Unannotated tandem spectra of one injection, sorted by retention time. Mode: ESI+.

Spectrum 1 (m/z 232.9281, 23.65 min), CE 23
mz[63.9541]=12
mz[69.8968]=12
mz[74.0797]=14
mz[92.1031]=12
mz[150.9146]=15
mz[181.9048]=14
mz[202.0777]=100

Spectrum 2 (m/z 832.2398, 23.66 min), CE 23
mz[115.0352]=8
mz[164.1086]=9
mz[202.0776]=46
mz[228.9706]=14
mz[239.0957]=13
mz[281.0516]=17
mz[295.1035]=8
mz[299.0624]=21
mz[335.3509]=8
mz[355.0703]=100
mz[410.1134]=9
mz[415.0385]=18
mz[429.0896]=14
mz[484.5053]=8

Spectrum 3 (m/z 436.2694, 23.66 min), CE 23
mz[58.0398]=14
mz[118.9994]=15
mz[202.0779]=100
mz[203.0806]=23
mz[228.7867]=18
mz[231.2452]=16
mz[331.1272]=18

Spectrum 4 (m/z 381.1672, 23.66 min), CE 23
mz[51.9226]=6
mz[60.0344]=6
mz[128.8846]=6
mz[202.0781]=30
mz[228.9660]=12
mz[381.1671]=100

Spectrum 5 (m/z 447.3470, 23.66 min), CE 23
mz[55.0172]=16
mz[59.9221]=20
mz[96.8546]=19
mz[122.0313]=20
mz[152.9524]=18
mz[202.0784]=91
mz[203.8363]=17
mz[228.9556]=39
mz[228.9713]=100
mz[257.8095]=16
mz[352.9955]=19
mz[358.8265]=21
mz[442.6933]=18

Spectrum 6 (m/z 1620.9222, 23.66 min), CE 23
mz[169.8113]=91
mz[208.5058]=87
mz[363.5300]=97
mz[602.1194]=90
mz[676.9268]=97
mz[994.5409]=100

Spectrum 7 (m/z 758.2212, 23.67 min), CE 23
mz[149.0450]=12
mz[167.0552]=9
mz[221.0847]=20
mz[225.0437]=13
mz[228.9669]=8
mz[239.0954]=16
mz[281.0506]=31
mz[299.0615]=100
mz[341.0194]=13
mz[355.0701]=38
mz[359.0281]=33
mz[415.0358]=33
mz[429.0877]=62
mz[503.1075]=47

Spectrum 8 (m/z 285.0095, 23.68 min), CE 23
mz[52.0305]=22
mz[53.0100]=21
mz[59.0426]=23
mz[88.9782]=22
mz[180.8394]=23
mz[228.9572]=46
mz[228.9727]=100
mz[230.2404]=23

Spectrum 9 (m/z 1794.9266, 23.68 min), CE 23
mz[161.6350]=80
mz[164.4407]=69
mz[187.2581]=89
mz[215.8331]=73
mz[228.9720]=81
mz[293.8386]=80
mz[601.5590]=100
mz[834.4207]=78
mz[991.4182]=93
mz[1171.0237]=92
mz[1369.0718]=95

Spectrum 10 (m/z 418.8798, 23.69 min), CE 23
mz[144.9665]=75
mz[178.1388]=71
mz[185.1660]=75
mz[190.0958]=86
mz[227.7649]=91
mz[228.9622]=100

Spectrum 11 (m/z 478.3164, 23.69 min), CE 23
mz[59.9309]=83
mz[65.0985]=85
mz[91.9566]=90
mz[131.1307]=89
mz[240.2691]=84
mz[415.7397]=100

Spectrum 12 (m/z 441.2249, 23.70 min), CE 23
mz[67.0431]=4
mz[70.0355]=3
mz[91.9853]=3
mz[228.9721]=4
mz[239.2697]=4
mz[253.0427]=4
mz[312.1327]=3
mz[399.0158]=3
mz[437.9458]=4
mz[441.2244]=100

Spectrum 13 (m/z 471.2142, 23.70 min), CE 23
mz[75.9272]=26
mz[134.9901]=22
mz[260.7066]=25
mz[385.6832]=27
mz[471.2152]=100

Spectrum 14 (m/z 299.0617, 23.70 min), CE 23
mz[53.8916]=95
mz[55.0086]=76
mz[76.0125]=80
mz[225.1276]=100
mz[276.8917]=84
mz[299.0629]=88

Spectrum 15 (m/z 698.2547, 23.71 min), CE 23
mz[81.2672]=53
mz[83.8114]=50
mz[86.8105]=56
mz[148.3168]=51
mz[196.3203]=58
mz[202.0891]=100
mz[313.0079]=55

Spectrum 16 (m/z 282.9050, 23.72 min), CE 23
mz[74.9314]=49
mz[86.0302]=36
mz[117.9825]=36
mz[202.0659]=100
mz[202.0890]=71
mz[228.9610]=75

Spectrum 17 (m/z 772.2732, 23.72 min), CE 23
mz[127.8418]=62
mz[228.9652]=100
mz[263.8272]=58
mz[339.1996]=68
mz[432.4793]=60
mz[475.1163]=64
mz[536.5549]=63
mz[706.2692]=60

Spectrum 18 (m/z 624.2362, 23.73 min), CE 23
mz[108.9652]=98
mz[115.8552]=87
mz[165.0412]=100
mz[171.9936]=87
mz[211.7983]=91
mz[441.1486]=91

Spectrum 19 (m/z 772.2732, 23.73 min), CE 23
mz[85.1153]=78
mz[228.9627]=100
mz[722.3828]=69
mz[722.4642]=64

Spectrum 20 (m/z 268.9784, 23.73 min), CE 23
mz[63.2087]=79
mz[65.7447]=85
mz[67.9718]=85
mz[115.5809]=93
mz[126.4740]=77
mz[187.1814]=100
mz[196.1295]=87

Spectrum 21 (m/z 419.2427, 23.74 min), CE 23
mz[69.0689]=12
mz[88.9785]=13
mz[144.1554]=16
mz[198.0984]=15
mz[228.9689]=100

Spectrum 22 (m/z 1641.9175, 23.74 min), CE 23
mz[190.8670]=39
mz[194.8736]=46
mz[228.9634]=100
mz[343.8072]=43
mz[347.7019]=42
mz[370.3680]=51
mz[547.8818]=51
mz[594.7134]=47
mz[1062.5729]=49
mz[1336.4761]=48

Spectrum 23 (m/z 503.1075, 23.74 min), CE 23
mz[202.0891]=56
mz[228.9695]=42
mz[281.0510]=41
mz[299.0620]=100
mz[306.7437]=32
mz[340.8005]=30
mz[358.6662]=33
mz[415.0372]=66
mz[428.6976]=30

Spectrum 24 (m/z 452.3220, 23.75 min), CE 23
mz[146.1833]=95
mz[166.9270]=86
mz[228.9681]=92
mz[276.8833]=100
mz[358.8215]=88

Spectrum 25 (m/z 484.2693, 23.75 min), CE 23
mz[57.9772]=37
mz[93.9089]=37
mz[120.1572]=42
mz[202.0657]=81
mz[247.9499]=31
mz[354.3611]=40
mz[484.2746]=100

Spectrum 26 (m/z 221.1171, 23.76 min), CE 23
mz[56.9133]=5
mz[58.9750]=6
mz[90.9766]=28
mz[134.8272]=6
mz[142.0713]=6
mz[161.9987]=6
mz[221.1173]=100

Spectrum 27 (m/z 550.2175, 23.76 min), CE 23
mz[73.9816]=40
mz[202.0657]=100
mz[287.7511]=39
mz[380.8173]=46
mz[548.0621]=41

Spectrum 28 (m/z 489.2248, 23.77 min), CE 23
mz[84.8993]=6
mz[145.9523]=6
mz[171.1014]=7
mz[228.9656]=52
mz[252.7382]=6
mz[401.2746]=6
mz[489.2249]=100

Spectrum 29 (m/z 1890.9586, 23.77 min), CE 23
mz[163.1667]=74
mz[176.6973]=67
mz[228.9622]=100
mz[243.8132]=75
mz[298.2410]=83
mz[604.4058]=76
mz[963.6218]=85
mz[1196.2217]=81
mz[1541.1090]=97

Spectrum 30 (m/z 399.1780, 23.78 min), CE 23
mz[117.9985]=3
mz[168.0879]=2
mz[228.9608]=3
mz[362.0342]=2
mz[399.1775]=100

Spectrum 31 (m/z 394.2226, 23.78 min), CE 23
mz[108.9407]=76
mz[201.8931]=98
mz[228.9685]=100
mz[365.3771]=79

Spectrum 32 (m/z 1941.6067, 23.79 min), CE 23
mz[153.3126]=78
mz[228.9660]=100
mz[322.9268]=87
mz[408.8921]=90
mz[452.9338]=69
mz[481.3313]=75
mz[661.3068]=88
mz[790.1978]=79
mz[1426.6276]=93

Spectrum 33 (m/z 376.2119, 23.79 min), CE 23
mz[68.0896]=78
mz[72.9512]=69
mz[102.8635]=75
mz[152.9460]=81
mz[163.8082]=73
mz[163.8511]=70
mz[228.9677]=100
mz[324.3898]=87

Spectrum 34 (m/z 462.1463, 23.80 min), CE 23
mz[172.8296]=26
mz[228.9663]=100
mz[262.7349]=21
mz[286.2722]=25
mz[311.1919]=26
mz[321.3140]=28
mz[334.0390]=23
mz[336.3204]=25

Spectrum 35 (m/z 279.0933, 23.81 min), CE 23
mz[54.9257]=5
mz[74.9773]=6
mz[122.0641]=5
mz[172.0940]=7
mz[201.0686]=5
mz[202.0891]=12
mz[228.9641]=14
mz[279.0932]=100

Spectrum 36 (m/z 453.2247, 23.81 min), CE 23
mz[183.8188]=21
mz[198.0433]=19
mz[202.0891]=33
mz[215.7935]=18
mz[232.7902]=18
mz[353.8667]=18
mz[370.2424]=19
mz[453.2252]=100

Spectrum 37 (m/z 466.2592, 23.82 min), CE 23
mz[71.8925]=13
mz[88.9780]=14
mz[100.0965]=14
mz[194.1329]=13
mz[218.1151]=16
mz[228.9701]=100
mz[232.9866]=13
mz[366.3392]=15

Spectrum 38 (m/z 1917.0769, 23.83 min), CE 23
mz[202.0889]=100
mz[228.9684]=75
mz[362.7762]=49
mz[369.8499]=48
mz[591.0605]=63
mz[624.1089]=45
mz[697.9962]=51
mz[883.4492]=50

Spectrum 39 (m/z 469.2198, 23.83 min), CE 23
mz[52.9911]=25
mz[129.0939]=23
mz[228.9641]=24
mz[469.2200]=100

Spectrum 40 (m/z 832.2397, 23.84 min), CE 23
mz[107.9669]=13
mz[149.0455]=11
mz[221.0850]=16
mz[226.1204]=10
mz[228.9639]=20
mz[239.0948]=15
mz[281.0510]=12
mz[299.0622]=28
mz[355.0697]=100
mz[359.0292]=11
mz[401.9113]=9
mz[415.0363]=15
mz[572.3170]=11
mz[588.8867]=10

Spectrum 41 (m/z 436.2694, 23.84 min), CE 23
mz[68.0690]=80
mz[228.9638]=100
mz[238.9087]=69
mz[374.0146]=75

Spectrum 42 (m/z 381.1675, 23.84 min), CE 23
mz[109.0315]=5
mz[137.1791]=6
mz[156.1733]=6
mz[173.7923]=5
mz[228.9569]=21
mz[228.9734]=26
mz[291.7870]=6
mz[298.0720]=5
mz[381.1668]=100

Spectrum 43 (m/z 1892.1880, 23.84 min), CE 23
mz[219.6115]=26
mz[228.9683]=100
mz[255.8701]=25
mz[286.5279]=26
mz[300.6212]=24
mz[497.5705]=24
mz[498.3232]=22
mz[714.8298]=23
mz[1425.9709]=25
mz[1506.2938]=28
mz[1867.3176]=28

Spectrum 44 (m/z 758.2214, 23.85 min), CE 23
mz[149.0448]=14
mz[221.0845]=17
mz[228.9660]=8
mz[239.0949]=14
mz[281.0504]=31
mz[295.1035]=9
mz[299.0613]=100
mz[299.0814]=8
mz[341.0180]=13
mz[355.0697]=45
mz[359.0282]=36
mz[415.0354]=46
mz[429.0879]=55
mz[503.1072]=57

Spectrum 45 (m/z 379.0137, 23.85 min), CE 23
mz[50.3324]=46
mz[55.0243]=45
mz[59.7091]=49
mz[86.4338]=48
mz[98.0369]=51
mz[101.7794]=44
mz[139.1958]=48
mz[142.4667]=52
mz[191.6570]=53
mz[202.0656]=100
mz[231.3048]=48

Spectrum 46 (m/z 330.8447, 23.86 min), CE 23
mz[70.9454]=70
mz[149.0525]=73
mz[228.9653]=100

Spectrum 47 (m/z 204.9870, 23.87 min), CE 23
mz[73.9798]=11
mz[88.9781]=13
mz[199.2298]=13
mz[204.9872]=100

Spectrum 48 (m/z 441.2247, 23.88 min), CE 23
mz[97.0742]=3
mz[127.9931]=3
mz[152.9729]=3
mz[228.9677]=6
mz[385.1839]=3
mz[390.9497]=4
mz[441.2243]=100

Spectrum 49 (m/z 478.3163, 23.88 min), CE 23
mz[88.9779]=83
mz[114.9745]=76
mz[160.0092]=65
mz[172.8800]=76
mz[195.2160]=71
mz[196.2517]=71
mz[228.9710]=100
mz[245.7709]=75
mz[309.9943]=87
mz[377.7198]=73
mz[448.4119]=72

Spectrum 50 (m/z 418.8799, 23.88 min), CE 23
mz[65.9825]=18
mz[136.1402]=20
mz[147.1483]=17
mz[202.0779]=100

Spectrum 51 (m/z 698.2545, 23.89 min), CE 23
mz[75.9522]=18
mz[80.9482]=19
mz[202.0779]=100
mz[221.2626]=23

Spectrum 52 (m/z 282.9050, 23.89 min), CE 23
mz[124.8712]=28
mz[202.0780]=100
mz[228.9711]=45
mz[247.2706]=29

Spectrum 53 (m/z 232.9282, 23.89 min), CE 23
mz[98.9404]=20
mz[122.9986]=22
mz[143.8209]=23
mz[176.1922]=20
mz[202.0780]=100

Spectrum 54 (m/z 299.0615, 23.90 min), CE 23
mz[161.8461]=22
mz[176.9526]=21
mz[202.0777]=100
mz[225.1279]=42
mz[228.9639]=31
mz[279.1554]=27

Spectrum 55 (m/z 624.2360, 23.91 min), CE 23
mz[88.9781]=13
mz[125.0634]=14
mz[202.0778]=100
mz[228.9694]=28
mz[244.9110]=16
mz[453.8947]=14
mz[483.8192]=18

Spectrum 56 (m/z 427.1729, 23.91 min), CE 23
mz[75.9560]=17
mz[95.8970]=16
mz[141.9098]=15
mz[148.1597]=18
mz[202.0780]=89
mz[228.9667]=45
mz[239.9520]=17
mz[427.1729]=100

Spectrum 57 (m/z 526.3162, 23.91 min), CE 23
mz[66.0987]=18
mz[67.0694]=18
mz[92.9202]=17
mz[139.9013]=22
mz[202.0774]=100
mz[223.0384]=20
mz[228.9631]=22
mz[283.2372]=18
mz[362.7907]=20

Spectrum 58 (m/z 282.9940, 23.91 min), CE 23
mz[60.9296]=14
mz[113.9296]=15
mz[202.0772]=100
mz[203.0844]=16
mz[241.1346]=14

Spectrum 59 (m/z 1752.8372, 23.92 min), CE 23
mz[395.4673]=95
mz[698.7236]=100
mz[1071.9613]=92

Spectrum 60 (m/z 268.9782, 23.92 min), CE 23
mz[50.9971]=18
mz[130.1357]=17
mz[198.2507]=19
mz[202.0778]=100
mz[203.0815]=22

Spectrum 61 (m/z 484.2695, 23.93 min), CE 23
mz[57.0855]=44
mz[74.0919]=40
mz[80.0987]=40
mz[86.0474]=36
mz[169.0959]=37
mz[177.1215]=37
mz[214.8688]=44
mz[228.9594]=48
mz[343.7458]=41
mz[410.8169]=43
mz[484.2761]=100

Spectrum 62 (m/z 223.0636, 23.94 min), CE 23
mz[56.2409]=25
mz[61.7953]=26
mz[80.8025]=25
mz[88.3734]=23
mz[153.7213]=30
mz[163.6873]=25
mz[173.7018]=25
mz[192.2977]=26
mz[192.6702]=24
mz[223.0636]=100

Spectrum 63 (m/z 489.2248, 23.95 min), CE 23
mz[62.0760]=6
mz[76.8899]=5
mz[161.1539]=5
mz[214.1289]=6
mz[218.8436]=5
mz[228.9687]=10
mz[320.8356]=5
mz[326.1939]=5
mz[409.8042]=5
mz[418.9544]=5
mz[489.2250]=100

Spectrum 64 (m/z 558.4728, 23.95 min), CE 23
mz[61.9173]=89
mz[165.9033]=100
mz[356.6883]=79
mz[402.8477]=80

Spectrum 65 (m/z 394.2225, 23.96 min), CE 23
mz[178.8349]=50
mz[202.0890]=100
mz[228.9708]=72
mz[246.7327]=47

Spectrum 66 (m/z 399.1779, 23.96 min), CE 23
mz[81.0681]=2
mz[138.1515]=2
mz[177.0282]=2
mz[186.0297]=2
mz[188.1300]=2
mz[228.9628]=4
mz[277.7121]=2
mz[348.1691]=2
mz[399.1775]=100

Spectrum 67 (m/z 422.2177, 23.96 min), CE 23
mz[52.6554]=47
mz[54.4607]=49
mz[56.4414]=52
mz[64.4522]=60
mz[78.1266]=54
mz[81.6435]=57
mz[101.5620]=62
mz[135.9501]=54
mz[144.4668]=50
mz[202.0656]=100
mz[203.8485]=62
mz[237.3423]=48

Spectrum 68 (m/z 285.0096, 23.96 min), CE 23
mz[70.4977]=89
mz[75.7280]=85
mz[98.5990]=100
mz[267.7659]=85

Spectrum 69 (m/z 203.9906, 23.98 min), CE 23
mz[72.9554]=22
mz[73.0399]=19
mz[149.0643]=18
mz[203.9906]=100

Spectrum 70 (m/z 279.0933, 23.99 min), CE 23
mz[89.9044]=5
mz[153.9696]=6
mz[185.9313]=6
mz[228.9731]=11
mz[269.0322]=6
mz[279.0930]=100

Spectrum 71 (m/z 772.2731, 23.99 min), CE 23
mz[88.5632]=64
mz[96.2386]=61
mz[135.4023]=59
mz[228.9634]=100
mz[574.0058]=57
mz[717.5459]=61

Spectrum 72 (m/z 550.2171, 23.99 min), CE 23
mz[93.0112]=97
mz[145.1700]=86
mz[235.7307]=92
mz[299.9564]=84
mz[369.0228]=100
mz[534.7740]=100

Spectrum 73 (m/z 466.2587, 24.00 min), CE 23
mz[79.9561]=56
mz[128.1045]=51
mz[171.0133]=51
mz[228.9712]=100
mz[246.9303]=54
mz[404.1371]=48
mz[433.9512]=49

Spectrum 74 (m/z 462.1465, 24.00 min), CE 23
mz[153.0053]=62
mz[202.0892]=100
mz[228.9609]=82
mz[370.2054]=47
mz[376.3940]=52

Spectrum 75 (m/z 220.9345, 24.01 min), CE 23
mz[62.9698]=22
mz[65.9005]=21
mz[86.9972]=22
mz[90.9767]=100
mz[110.1315]=19
mz[204.0472]=22

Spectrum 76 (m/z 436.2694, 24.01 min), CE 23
mz[62.9674]=32
mz[112.9193]=34
mz[151.8073]=41
mz[212.8477]=33
mz[228.9649]=100
mz[328.0413]=32

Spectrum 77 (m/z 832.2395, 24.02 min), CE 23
mz[202.0888]=11
mz[221.0848]=14
mz[225.0436]=10
mz[228.9614]=8
mz[239.0954]=18
mz[281.0514]=18
mz[299.0606]=17
mz[355.0698]=100
mz[359.0300]=9
mz[415.0345]=12
mz[429.0896]=25
mz[503.1087]=10
mz[771.0844]=9
mz[807.3519]=11

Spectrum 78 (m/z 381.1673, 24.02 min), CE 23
mz[54.8931]=6
mz[59.0623]=5
mz[97.1299]=5
mz[111.9286]=5
mz[142.1629]=5
mz[188.2338]=5
mz[228.9662]=45
mz[381.1671]=100

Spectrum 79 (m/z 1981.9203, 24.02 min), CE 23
mz[154.5110]=55
mz[174.8839]=60
mz[183.6172]=55
mz[189.3932]=57
mz[202.0890]=100
mz[228.9655]=76
mz[261.2527]=56
mz[290.6001]=55
mz[383.0947]=56
mz[484.1987]=62
mz[965.5913]=60
mz[1509.3365]=60
mz[1714.2076]=70

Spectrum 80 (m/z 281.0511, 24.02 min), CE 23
mz[103.0620]=30
mz[170.9909]=38
mz[273.8604]=31
mz[281.0517]=100

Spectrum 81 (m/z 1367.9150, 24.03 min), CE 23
mz[157.0398]=49
mz[202.0889]=100
mz[384.1018]=48
mz[428.1019]=50
mz[505.7545]=75
mz[697.9214]=60
mz[707.1271]=57
mz[811.1671]=56
mz[869.4017]=55

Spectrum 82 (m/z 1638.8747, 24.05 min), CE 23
mz[156.6600]=53
mz[181.2008]=58
mz[183.4166]=52
mz[199.9460]=58
mz[202.0657]=80
mz[228.9633]=100
mz[341.7044]=52
mz[373.1636]=52
mz[578.4162]=53
mz[640.1956]=51
mz[693.0356]=50
mz[720.6577]=55
mz[1092.6238]=57
mz[1147.5764]=56

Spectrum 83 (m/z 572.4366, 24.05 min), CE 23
mz[118.1351]=69
mz[132.0774]=70
mz[150.1886]=71
mz[196.2005]=65
mz[202.0891]=100
mz[209.0174]=78
mz[498.1081]=77

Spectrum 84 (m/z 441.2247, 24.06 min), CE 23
mz[51.9695]=3
mz[81.1153]=4
mz[112.0077]=3
mz[432.0746]=4
mz[441.2244]=100

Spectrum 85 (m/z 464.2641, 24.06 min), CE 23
mz[142.1149]=92
mz[151.9509]=84
mz[238.7704]=100
mz[366.4109]=86

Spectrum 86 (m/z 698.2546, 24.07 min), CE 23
mz[144.8467]=72
mz[228.9668]=91
mz[244.9342]=95
mz[263.9275]=85
mz[507.6674]=82
mz[555.1371]=100
mz[635.9820]=96

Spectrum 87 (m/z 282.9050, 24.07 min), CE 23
mz[105.8862]=68
mz[106.0234]=84
mz[121.0757]=70
mz[219.0364]=78
mz[228.9606]=100
mz[275.0239]=72

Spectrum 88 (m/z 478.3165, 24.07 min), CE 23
mz[70.0314]=52
mz[145.9192]=51
mz[153.8603]=49
mz[173.1299]=46
mz[178.2244]=52
mz[215.1171]=49
mz[228.9623]=100
mz[247.8223]=51
mz[249.0478]=54
mz[250.0390]=55
mz[251.1393]=54
mz[386.9089]=54
mz[449.7737]=53

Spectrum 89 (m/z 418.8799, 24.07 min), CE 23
mz[59.0156]=65
mz[102.0666]=70
mz[119.1413]=68
mz[203.0701]=85
mz[228.9645]=100
mz[234.9874]=71
mz[236.8211]=74
mz[283.8442]=67
mz[360.0812]=69
mz[360.9604]=70

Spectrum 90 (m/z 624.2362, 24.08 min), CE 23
mz[133.8309]=51
mz[181.8929]=54
mz[196.1949]=58
mz[202.0890]=100
mz[270.9752]=51
mz[540.1694]=47

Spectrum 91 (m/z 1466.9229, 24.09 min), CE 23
mz[165.7922]=13
mz[228.9686]=100
mz[246.9907]=13
mz[291.0652]=13
mz[355.7583]=15
mz[663.6531]=13

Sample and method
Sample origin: Homo sapiens
MS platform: Thermo Orbitrap Exploris 240
Sample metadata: treatment: HCMV infection (TB40/E-GFP); time: 72 hours post infection; material: cultured fibroblast cells; strain: HFF-hTERT fibroblasts; chromatography: Reversed phase; Phenomenex Kinetex C18 (100 x 2.1mm,2.6um)
Project: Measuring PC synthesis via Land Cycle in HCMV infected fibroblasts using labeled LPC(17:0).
